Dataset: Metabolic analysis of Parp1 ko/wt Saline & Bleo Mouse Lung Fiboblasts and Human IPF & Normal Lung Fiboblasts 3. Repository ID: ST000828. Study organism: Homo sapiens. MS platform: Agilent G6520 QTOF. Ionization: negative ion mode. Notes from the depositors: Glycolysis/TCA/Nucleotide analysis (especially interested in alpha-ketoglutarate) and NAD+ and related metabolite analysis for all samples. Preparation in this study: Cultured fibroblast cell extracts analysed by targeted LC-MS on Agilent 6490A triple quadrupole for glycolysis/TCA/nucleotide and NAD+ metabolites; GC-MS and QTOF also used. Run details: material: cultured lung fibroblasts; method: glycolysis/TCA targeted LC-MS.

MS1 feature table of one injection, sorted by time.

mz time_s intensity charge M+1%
210.933 9 9.0e2 - -
274.052 12 8.4e2 - -
347.005 14 7.4e2 - -
242.174 19 9.1e2 - -
150.933 20 8.8e2 - -
176.990 23 1.0e3 - -
171.101 23 1.0e3 - -
347.014 23 7.7e2 - -
157.085 23 7.6e2 - -
263.052 24 9.9e2 - -
417.077 24 8.6e2 - -
274.049 25 7.9e2 - -
347.006 26 7.4e2 - -
176.046 29 1.1e3 - -
303.231 29 7.9e2 - -
968.994 29 7.7e2 - -
715.972 30 1.2e3 - -
978.976 30 1.2e3 - -
263.049 30 1.0e3 - -
298.997 30 7.8e2 - -
151.052 30 7.7e2 - -
248.044 31 1.1e3 - -
299.002 32 9.3e2 - -
265.007 32 7.3e2 - -
113.021 34 7.6e2 - -
223.020 34 7.3e2 - -
235.179 36 9.5e2 - -
274.053 39 1.0e3 - -
330.917 39 7.3e2 - -
305.020 40 9.7e2 - -
305.247 41 7.9e2 - -
269.248 41 7.3e2 - -
174.990 43 9.2e2 - -
258.921 44 1.2e3 - -
274.051 45 1.1e3 - -
118.967 45 7.4e2 - -
263.050 46 1.2e3 - -
305.016 47 1.2e3 - -
417.073 47 7.6e2 - -
183.004 49 8.6e2 - -
1034.996 49 7.5e2 - -
210.930 50 1.2e3 - -
269.241 50 7.6e2 - -
347.013 51 9.6e2 - -
130.087 51 7.9e2 - -
253.215 52 1.3e3 - -
176.987 54 1.3e3 - -
603.957 55 9.4e2 - -
994.027 55 7.4e2 - -
177.040 56 9.2e2 - -
253.219 57 1.1e3 - -
281.246 58 1.3e3 - -
136.891 59 9.0e2 - -
828.986 59 8.1e2 - -
199.168 59 7.5e2 - -
481.963 59 7.2e2 - -
241.218 60 1.7e3 - -
235.178 62 9.1e2 - -
210.933 62 8.9e2 - -
293.179 62 8.0e2 - -
1034.982 64 7.6e2 - -
299.001 66 8.5e2 - -
345.088 69 8.3e2 - -
305.018 72 1.1e3 - -
284.269 72 1.0e3 - -
347.008 72 9.5e2 - -
423.090 72 7.4e2 - -
227.199 74 1.5e3 - -
1034.989 76 7.9e2 - -
194.903 76 7.3e2 - -
223.019 78 8.4e2 - -
129.091 78 8.1e2 - -
435.086 79 8.6e2 - -
271.086 80 7.8e2 - -
152.929 80 7.6e2 - -
116.071 80 7.3e2 - -
241.216 81 1.7e3 - -
248.044 81 1.1e3 - -
248.041 82 1.2e3 - -
274.053 82 1.1e3 - -
299.000 82 8.7e2 - -
193.055 84 1.5e3 - -
210.932 87 8.6e2 - -
176.988 89 1.1e3 - -
274.051 89 8.4e2 - -
177.038 89 7.6e2 - -
593.976 89 7.6e2 - -
171.102 90 8.4e2 - -
1046.004 91 9.2e2 - -
603.963 91 8.5e2 - -
121.033 92 1.1e3 - -
657.516 92 9.7e2 - -
968.996 92 8.8e2 - -
269.248 92 8.0e2 - -
388.819 93 7.6e2 - -
235.180 94 2.3e3 - -
285.222 94 1.1e3 - -
631.490 94 1.1e3 - -
793.173 94 8.8e2 1 72
249.029 95 1.9e3 - -
629.492 96 2.7e3 - -
727.545 96 2.2e3 1 47
305.246 96 8.9e2 - -
177.041 96 8.0e2 - -
623.491 96 7.9e2 - -
654.541 97 3.4e3 - -
600.506 97 2.3e3 - -
297.047 97 1.7e3 1 33
725.532 97 1.6e3 1 63
149.009 97 1.5e3 - -
599.491 97 1.5e3 - -
208.070 97 1.5e3 - -
729.563 97 1.4e3 1 66
601.485 97 1.4e3 1 58
655.532 97 1.4e3 - -
598.508 97 1.3e3 - -
659.519 97 1.2e3 1 52
656.549 97 1.1e3 - -
649.496 97 1.1e3 - -
673.501 97 1.1e3 1 53
728.558 97 9.8e2 - -
723.515 97 8.4e2 1 59
706.610 98 1.3e3 - -
685.571 98 1.1e3 - -
671.263 98 1.0e3 - -
209.069 98 7.9e2 - -
445.365 98 7.7e2 - -
463.304 99 2.0e3 1 34
465.319 99 1.6e3 - -
171.135 99 1.6e3 - -
417.317 99 1.5e3 - -
91.022 99 1.4e3 - -
130.086 99 7.9e2 - -
389.288 100 3.3e3 - -
413.271 100 3.2e3 - -
481.219 100 1.8e3 1 36
844.574 100 1.7e3 - -
365.243 100 8.5e2 - -
129.090 100 8.2e2 - -
387.273 101 1.1e3 - -
603.955 101 8.3e2 - -
183.004 102 8.9e2 - -
869.602 103 9.6e2 - -
299.004 103 8.4e2 - -
249.036 105 1.4e3 - -
681.541 106 1.4e3 - -
176.044 108 1.7e3 - -
561.324 109 1.3e3 1 34
481.309 109 1.2e3 - -
502.275 109 7.3e2 - -
588.263 110 8.4e2 - -
584.361 111 2.5e3 1 35
528.289 111 2.3e3 1 38
560.329 111 2.2e3 - -
579.336 111 1.5e3 - -
508.334 111 1.2e3 - -
480.307 112 3.3e3 - -
581.358 112 1.8e3 - -
604.336 112 1.1e3 - -
540.349 112 1.0e3 - -
605.340 112 1.0e3 - -
626.340 112 9.6e2 1 51
241.060 112 8.0e2 - -
552.328 113 3.2e3 1 44
526.313 113 1.3e3 - -
568.363 113 9.4e2 - -
1080.007 113 8.0e2 - -
603.345 114 1.1e3 - -
869.192 114 1.0e3 - -
449.179 114 1.0e3 - -
671.266 114 8.2e2 - -
508.340 115 1.2e3 - -
422.145 115 7.4e2 - -
1062.017 116 2.6e3 - -
365.243 116 1.7e3 - -
367.240 116 1.0e3 - -
867.183 116 8.8e2 - -
869.180 116 8.0e2 - -
391.262 117 2.9e3 1 30
890.588 117 2.3e3 1 62
365.246 117 1.7e3 - -
423.142 117 8.2e2 - -
863.569 117 7.3e2 - -
802.577 118 3.4e3 1 59
896.637 118 2.8e3 1 51
855.613 118 1.5e3 - -
823.580 118 1.3e3 - -
888.577 118 1.2e3 1 51
876.613 118 9.7e2 - -
1017.218 118 8.4e2 - -
717.531 119 3.2e3 - -
830.600 119 1.8e3 - -
787.587 119 1.8e3 - -
193.068 119 1.6e3 - -
878.619 119 1.1e3 - -
836.553 119 1.1e3 - -
880.621 119 9.8e2 1 71
833.605 120 1.2e3 - -
831.622 120 9.6e2 - -
1063.020 120 8.8e2 - -
